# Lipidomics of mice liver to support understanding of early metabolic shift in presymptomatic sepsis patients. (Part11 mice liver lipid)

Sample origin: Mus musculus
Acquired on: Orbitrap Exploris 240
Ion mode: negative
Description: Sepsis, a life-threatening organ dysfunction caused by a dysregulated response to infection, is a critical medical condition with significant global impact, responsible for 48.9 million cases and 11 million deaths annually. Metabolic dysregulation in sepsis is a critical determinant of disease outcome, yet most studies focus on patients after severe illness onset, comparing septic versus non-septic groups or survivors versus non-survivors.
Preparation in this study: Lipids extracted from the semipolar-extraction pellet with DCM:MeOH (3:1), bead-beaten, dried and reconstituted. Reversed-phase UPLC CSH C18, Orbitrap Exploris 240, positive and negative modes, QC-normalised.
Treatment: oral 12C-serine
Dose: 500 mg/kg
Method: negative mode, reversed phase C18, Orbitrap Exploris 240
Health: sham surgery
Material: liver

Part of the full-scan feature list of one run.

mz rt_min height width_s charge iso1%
207.837 0.92 1.1e5 14 - -
465.014 0.92 9.0e4 3 - -
562.315 0.93 3.5e5 4 1 29
205.840 0.93 1.1e5 14 - -
224.027 0.96 1.1e5 5 - -
483.311 0.97 3.1e5 4 - -
221.842 0.97 1.7e5 15 - -
225.025 0.97 1.1e5 5 - -
254.957 0.98 1.8e5 29 - -
726.311 0.98 1.3e5 3 - -
257.955 0.98 9.4e4 5 - -
212.911 0.98 9.3e4 9 - -
203.978 0.98 9.0e4 4 - -
810.275 0.99 5.1e5 3 1 36
602.302 0.99 3.2e5 3 - -
664.292 0.99 2.8e5 4 1 34
878.262 0.99 2.3e5 3 1 28
748.305 0.99 2.2e5 3 1 40
872.245 0.99 2.1e5 3 - -
552.309 0.99 1.9e5 4 - -
728.300 0.99 1.7e5 3 - -
732.258 0.99 1.6e5 3 - -
940.234 0.99 1.6e5 3 - -
748.245 0.99 1.5e5 3 - -
299.026 0.99 1.3e5 4 - -
231.932 0.99 1.3e5 10 - -
696.292 0.99 1.2e5 5 - -
670.288 0.99 1.2e5 3 - -
629.320 0.99 1.1e5 3 - -
800.247 0.99 1.1e5 3 - -
604.299 0.99 1.0e5 3 - -
534.059 0.99 9.5e4 6 - -
479.030 1.00 1.8e5 5 - -
562.012 1.00 1.1e5 3 - -
229.874 1.00 1.1e5 6 - -
313.078 1.01 7.1e5 4 - -
489.050 1.01 6.4e5 3 1 35
314.078 1.01 1.8e5 2 - -
465.247 1.01 1.4e5 10 - -
359.084 1.01 1.4e5 5 - -
519.006 1.01 1.1e5 6 - -
315.075 1.01 1.1e5 3 - -
592.265 1.02 6.5e5 3 1 26
722.223 1.02 3.8e5 4 - -
622.246 1.02 1.8e5 3 - -
724.305 1.02 1.8e5 5 - -
306.937 1.02 1.8e5 13 - -
346.018 1.03 4.4e5 11 1 15
640.247 1.03 3.9e5 3 - -
786.276 1.03 3.5e5 3 - -
640.292 1.03 2.4e5 3 - -
528.309 1.03 2.4e5 4 - -
848.246 1.03 1.7e5 4 - -
565.012 1.03 1.4e5 5 - -
916.232 1.03 1.4e5 3 - -
208.977 1.03 1.0e5 12 - -
425.053 1.04 3.6e5 3 - -
578.301 1.04 3.0e5 3 - -
523.968 1.04 2.9e5 2 - -
854.262 1.04 1.2e5 5 - -
538.315 1.05 6.0e5 4 1 33
830.262 1.05 2.1e5 5 - -
203.074 1.05 2.0e5 8 - -
1107.662 1.05 1.8e5 3 - -
475.053 1.05 1.0e5 5 - -
203.087 1.06 5.1e5 7 - -
762.275 1.06 4.9e5 4 1 26
616.293 1.06 3.8e5 3 - -
554.302 1.06 3.7e5 3 - -
470.019 1.06 3.3e5 3 1 46
547.073 1.06 3.1e5 4 1 48
475.071 1.06 3.1e5 3 1 40
201.071 1.06 3.0e5 4 - -
519.078 1.06 2.8e5 3 - -
530.024 1.06 2.7e5 3 - -
845.165 1.06 2.4e5 3 1 69
519.995 1.06 2.3e5 4 - -
700.305 1.06 1.7e5 7 - -
571.054 1.06 1.5e5 4 - -
680.299 1.06 1.2e5 3 - -
505.313 1.06 1.2e5 3 - -
227.495 1.06 1.1e5 5 - -
560.982 1.06 1.0e5 5 - -
630.235 1.07 5.7e5 3 1 33
571.973 1.07 5.2e5 4 1 53
568.266 1.07 5.0e5 3 - -
614.346 1.07 3.8e5 3 1 28
1019.610 1.07 2.7e5 2 1 45
824.246 1.07 2.1e5 4 - -
517.968 1.07 1.8e5 2 - -
892.233 1.07 1.8e5 3 - -
544.997 1.07 1.7e5 4 - -
507.939 1.07 1.6e5 5 - -
423.074 1.07 1.5e5 3 - -
516.024 1.07 1.5e5 3 - -
319.228 1.07 1.4e5 2 - -
678.311 1.07 1.1e5 3 - -
450.262 1.09 4.1e5 3 1 29
616.247 1.09 2.6e5 3 1 42
698.224 1.09 2.4e5 3 - -
339.200 1.09 1.7e5 9 - -
515.957 1.09 1.3e5 4 - -
598.247 1.09 1.3e5 3 - -
760.194 1.09 1.1e5 3 - -
766.210 1.09 9.7e4 3 - -
535.019 1.10 4.1e5 5 1 32
419.050 1.10 1.2e5 5 - -
606.236 1.11 1.4e5 3 - -
526.293 1.12 2.1e5 3 1 37
544.266 1.12 1.1e5 3 - -
533.059 1.13 2.7e5 7 1 40
219.845 1.14 2.9e5 19 - -
526.315 1.14 1.0e5 4 - -
257.819 1.14 9.4e4 17 - -
609.038 1.15 3.1e5 3 1 41
720.303 1.16 1.4e5 4 1 36
658.334 1.16 1.3e5 3 1 36
297.047 1.21 1.0e5 3 - -
502.294 1.22 2.8e5 4 1 28
607.077 1.22 1.1e5 5 1 43
526.294 1.23 1.0e5 5 - -
549.054 1.23 9.3e4 3 - -
638.834 1.24 9.2e4 19 - -
507.975 1.25 1.9e5 3 1 31
283.032 1.25 1.4e5 3 - -
255.822 1.26 1.0e5 17 - -
473.283 1.27 1.9e5 4 1 25
207.837 1.28 1.3e5 12 - -
616.361 1.30 9.0e4 5 - -
696.303 1.32 1.7e5 3 - -
634.334 1.32 1.7e5 3 - -
343.994 1.32 9.0e4 11 - -
417.135 1.33 5.6e5 3 1 22
579.063 1.33 4.4e5 3 1 48
499.072 1.33 3.8e5 3 1 46
551.983 1.33 3.5e5 3 1 44
563.069 1.33 2.8e5 3 1 35
587.960 1.33 1.1e5 3 - -
744.292 1.33 9.7e4 3 - -
509.100 1.33 9.3e4 3 - -
297.047 1.34 6.4e5 5 - -
299.002 1.34 6.4e5 6 1 8
738.276 1.34 5.7e5 5 1 34
480.309 1.34 5.7e5 4 1 37
1035.662 1.34 5.6e5 3 1 41
521.991 1.34 5.2e5 5 1 29
530.302 1.34 5.2e5 4 1 22
346.018 1.34 4.9e5 5 1 10
532.019 1.34 4.5e5 3 1 33
592.292 1.34 4.1e5 4 1 22
676.305 1.34 2.7e5 5 1 42
204.974 1.34 2.6e5 9 - -
800.246 1.34 2.5e5 4 1 31
562.012 1.34 2.5e5 3 - -
656.299 1.34 2.4e5 4 - -
868.233 1.34 2.4e5 4 1 27
598.289 1.34 2.2e5 3 - -
806.262 1.34 2.1e5 5 1 43
271.007 1.34 1.8e5 6 - -
1165.621 1.34 1.8e5 3 - -
1103.650 1.34 1.7e5 3 1 37
624.292 1.34 1.7e5 4 - -
557.320 1.34 1.6e5 4 - -
654.312 1.34 1.5e5 4 1 30
754.245 1.34 1.5e5 4 - -
676.246 1.34 1.4e5 4 - -
724.287 1.34 1.4e5 4 - -
298.047 1.34 1.3e5 5 - -
660.259 1.34 1.2e5 4 - -
299.044 1.34 1.2e5 5 - -
685.254 1.34 1.1e5 3 - -
231.932 1.34 1.1e5 12 - -
507.062 1.34 1.0e5 3 - -
666.276 1.34 9.5e4 3 - -
692.278 1.34 9.3e4 4 - -
341.049 1.35 5.7e5 27 1 16
228.960 1.35 2.8e5 27 - -
252.996 1.35 1.9e5 7 - -
744.231 1.35 1.2e5 4 - -
728.246 1.35 1.2e5 5 - -
211.949 1.35 1.1e5 10 - -
822.232 1.35 1.1e5 3 - -
688.262 1.35 9.0e4 4 - -
528.309 1.35 8.9e4 3 - -
511.962 1.36 1.1e5 5 - -
513.959 1.36 1.1e5 5 - -
581.958 1.37 2.6e5 3 - -
591.986 1.37 1.1e5 4 - -
447.063 1.38 2.4e5 5 - -
225.008 1.39 2.5e5 4 - -
568.247 1.39 1.9e5 3 - -
616.095 1.39 1.2e5 4 - -
645.992 1.40 6.1e5 4 1 47
582.236 1.40 6.0e5 3 1 25
203.087 1.40 5.9e5 5 - -
549.090 1.40 5.9e5 4 1 45
593.097 1.40 5.1e5 4 1 42
590.040 1.40 4.1e5 3 1 60
520.266 1.40 4.1e5 4 1 24
656.021 1.40 4.0e5 4 1 57
